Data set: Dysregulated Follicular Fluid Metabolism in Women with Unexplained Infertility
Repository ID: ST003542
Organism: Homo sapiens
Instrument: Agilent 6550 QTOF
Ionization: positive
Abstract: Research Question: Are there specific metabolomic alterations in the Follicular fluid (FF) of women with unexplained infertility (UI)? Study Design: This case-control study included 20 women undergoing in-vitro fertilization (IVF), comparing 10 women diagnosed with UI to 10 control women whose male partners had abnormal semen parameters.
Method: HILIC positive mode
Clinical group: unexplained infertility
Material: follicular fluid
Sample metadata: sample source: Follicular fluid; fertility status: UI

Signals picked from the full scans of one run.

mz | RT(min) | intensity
601.5147 | 17.56 | 5.4e3
535.4672 | 17.56 | 4.6e3
924.7807 | 17.56 | 3.9e3
331.2812 | 17.56 | 3.8e3
563.4977 | 17.56 | 3.4e3
690.6121 | 17.56 | 2.4e3
532.4029 | 17.62 | 6.4e3
603.5292 | 17.62 | 5.4e3
926.7974 | 17.62 | 4.4e3
579.5292 | 17.62 | 4.4e3
565.5156 | 17.62 | 3.0e3
115.0519 | 17.62 | 2.7e3
447.3424 | 17.62 | 1.9e3
200.0925 | 17.68 | 3.1e3
310.1584 | 17.75 | 2.5e3
144.9806 | 17.83 | 2.3e3
550.6233 | 17.83 | 2.0e3
615.9519 | 17.90 | 1.4e3
340.3496 | 17.90 | 1.3e3
713.0608 | 17.98 | 2.7e3
749.5103 | 17.98 | 1.9e3
213.0771 | 17.98 | 1.6e3
280.1875 | 17.98 | 1.4e3
801.1390 | 18.05 | 2.7e3
715.0578 | 18.05 | 1.9e3
521.3303 | 18.05 | 1.4e3
684.5618 | 18.05 | 1.2e3
312.3597 | 18.12 | 1.8e3
659.9779 | 18.12 | 1.6e3
541.5329 | 18.12 | 1.3e3
557.4386 | 18.12 | 1.2e3
251.1156 | 18.19 | 2.8e3
266.1202 | 18.19 | 2.3e3
682.4863 | 18.19 | 1.3e3
446.0498 | 18.27 | 1.8e3
161.1340 | 18.27 | 1.7e3
379.1985 | 18.33 | 1.3e3
214.2510 | 18.41 | 1.5e3
337.2109 | 18.41 | 1.3e3
523.5953 | 18.41 | 1.3e3
200.2352 | 18.48 | 4.0e3
133.0742 | 18.48 | 1.9e3
637.9654 | 18.48 | 1.7e3
593.9388 | 18.48 | 1.7e3
300.2870 | 18.48 | 1.5e3
324.1580 | 18.48 | 1.5e3
235.2013 | 18.56 | 1.4e3
495.2615 | 18.63 | 1.4e3
513.5027 | 18.71 | 1.1e3
264.0881 | 18.77 | 1.3e3
354.0854 | 18.77 | 1.3e3
207.1225 | 18.85 | 1.8e3
271.0996 | 18.85 | 1.5e3
571.9255 | 18.85 | 1.3e3
704.0036 | 18.85 | 1.2e3
246.2045 | 18.85 | 1.2e3
234.0783 | 18.92 | 1.7e3
527.4281 | 18.99 | 1.8e3
427.3021 | 18.99 | 1.5e3
198.1222 | 18.99 | 1.4e3
244.2608 | 18.99 | 1.4e3
154.1322 | 18.99 | 1.3e3
503.3127 | 18.99 | 1.3e3
601.5159 | 18.99 | 1.2e3
311.1975 | 18.99 | 1.2e3
101.0702 | 19.06 | 1.8e3
388.1451 | 19.06 | 1.6e3
349.2115 | 19.06 | 1.4e3
280.1855 | 19.06 | 1.4e3
696.4315 | 19.06 | 1.2e3
445.2100 | 19.14 | 1.6e3
151.0946 | 19.14 | 1.3e3
790.5823 | 19.14 | 1.3e3
475.2675 | 19.21 | 1.8e3
265.1750 | 19.21 | 1.3e3
366.2009 | 19.28 | 1.9e3
557.4401 | 19.28 | 1.4e3
380.2158 | 19.28 | 1.2e3
133.0745 | 19.35 | 2.1e3
113.1062 | 19.35 | 1.6e3
340.1911 | 19.35 | 1.5e3
625.6208 | 19.35 | 1.2e3
235.2012 | 19.43 | 1.6e3
254.1387 | 19.43 | 1.5e3
280.1897 | 19.43 | 1.4e3
256.2975 | 19.43 | 1.3e3
228.2665 | 19.50 | 1.3e3
629.5475 | 19.50 | 1.3e3
357.2961 | 19.50 | 1.2e3
358.1407 | 19.65 | 1.6e3
271.1002 | 19.65 | 1.6e3
228.2301 | 19.72 | 1.7e3
268.2611 | 19.72 | 1.6e3
483.4030 | 19.72 | 1.5e3
736.5357 | 19.72 | 1.5e3
400.3024 | 19.72 | 1.5e3
380.3340 | 19.72 | 1.4e3
834.7462 | 19.72 | 1.2e3
226.2143 | 19.79 | 1.9e3
115.1223 | 19.79 | 1.6e3
180.1110 | 19.79 | 1.6e3
505.3860 | 19.79 | 1.5e3
746.5535 | 19.79 | 1.5e3
725.5144 | 19.87 | 1.7e3
408.3646 | 19.87 | 1.6e3
659.9781 | 19.87 | 1.6e3
202.1073 | 19.94 | 1.9e3
659.5051 | 19.94 | 1.5e3
513.4134 | 19.94 | 1.2e3
532.3815 | 20.02 | 6.7e3
244.1140 | 20.02 | 1.7e3
652.6482 | 20.02 | 1.1e3
780.6998 | 20.09 | 1.4e3
792.6974 | 20.16 | 1.3e3
213.0771 | 20.23 | 1.5e3
753.5129 | 20.31 | 2.0e3
577.8641 | 20.31 | 1.3e3
123.0907 | 20.38 | 2.0e3
489.3564 | 20.38 | 1.8e3
340.3906 | 20.38 | 1.8e3
214.2508 | 20.38 | 1.5e3
265.1743 | 20.38 | 1.4e3
281.1437 | 20.46 | 2.2e3
133.0787 | 20.46 | 2.2e3
434.7767 | 20.46 | 1.8e3
621.3890 | 20.46 | 1.5e3
273.0885 | 20.46 | 1.4e3
231.2491 | 20.46 | 1.3e3
682.4852 | 20.46 | 1.3e3
747.5280 | 20.52 | 1.5e3
266.1071 | 20.60 | 2.3e3
145.1319 | 20.60 | 1.9e3
216.1323 | 20.60 | 1.5e3
335.1773 | 20.60 | 1.5e3
840.5607 | 20.60 | 1.5e3
203.1812 | 20.67 | 1.6e3
264.0875 | 20.67 | 1.6e3
214.0917 | 20.74 | 1.7e3
219.1020 | 20.74 | 1.6e3
321.3129 | 20.74 | 1.6e3
452.2493 | 20.81 | 1.9e3
539.2821 | 20.81 | 1.5e3
637.9650 | 20.81 | 1.4e3
659.4806 | 20.88 | 2.6e3
129.0356 | 20.88 | 1.9e3
447.1286 | 20.88 | 1.6e3
319.1299 | 20.88 | 1.5e3
703.5082 | 20.95 | 1.9e3
572.4828 | 20.95 | 1.8e3
296.2060 | 20.95 | 1.7e3
113.0039 | 20.95 | 1.7e3
180.0792 | 20.95 | 1.6e3
266.1197 | 20.95 | 1.5e3
607.2601 | 21.07 | 1.9e3
615.9522 | 21.07 | 1.4e3
310.9229 | 21.16 | 5.3e3
294.9492 | 21.16 | 4.6e3
326.8968 | 21.16 | 2.5e3
545.4555 | 21.16 | 1.8e3
336.3215 | 21.16 | 1.8e3
859.2540 | 21.21 | 4.6e3
557.4402 | 21.21 | 2.1e3
685.6102 | 21.21 | 1.9e3
732.5405 | 21.21 | 1.9e3
573.4628 | 21.21 | 1.8e3
597.5917 | 21.21 | 1.7e3
852.7894 | 21.21 | 1.6e3
541.5335 | 21.21 | 1.4e3
133.0819 | 21.29 | 2.3e3
295.2470 | 21.29 | 1.9e3
806.7154 | 21.29 | 1.8e3
780.6993 | 21.29 | 1.8e3
795.7185 | 21.29 | 1.7e3
629.5484 | 21.29 | 1.7e3
756.6273 | 21.29 | 1.6e3
459.2464 | 21.29 | 1.5e3
897.7636 | 21.29 | 1.5e3
135.0456 | 21.35 | 3.3e3
380.3342 | 21.35 | 3.2e3
659.4827 | 21.35 | 2.1e3
782.7128 | 21.35 | 2.1e3
413.3217 | 21.35 | 2.0e3
408.3647 | 21.35 | 1.8e3
872.7612 | 21.35 | 1.8e3
455.1154 | 21.35 | 1.7e3
728.5895 | 21.35 | 1.6e3
316.2818 | 21.35 | 1.6e3
903.8111 | 21.35 | 1.5e3
460.2613 | 21.44 | 2.0e3
483.3690 | 21.44 | 1.9e3
834.7461 | 21.44 | 1.9e3
370.3513 | 21.44 | 1.9e3
766.6822 | 21.44 | 1.8e3
272.1830 | 21.44 | 1.8e3
539.2833 | 21.44 | 1.7e3
821.7344 | 21.44 | 1.6e3
311.1261 | 21.50 | 3.2e3
407.2273 | 21.50 | 2.0e3
340.1913 | 21.50 | 1.8e3
849.7651 | 21.50 | 1.6e3
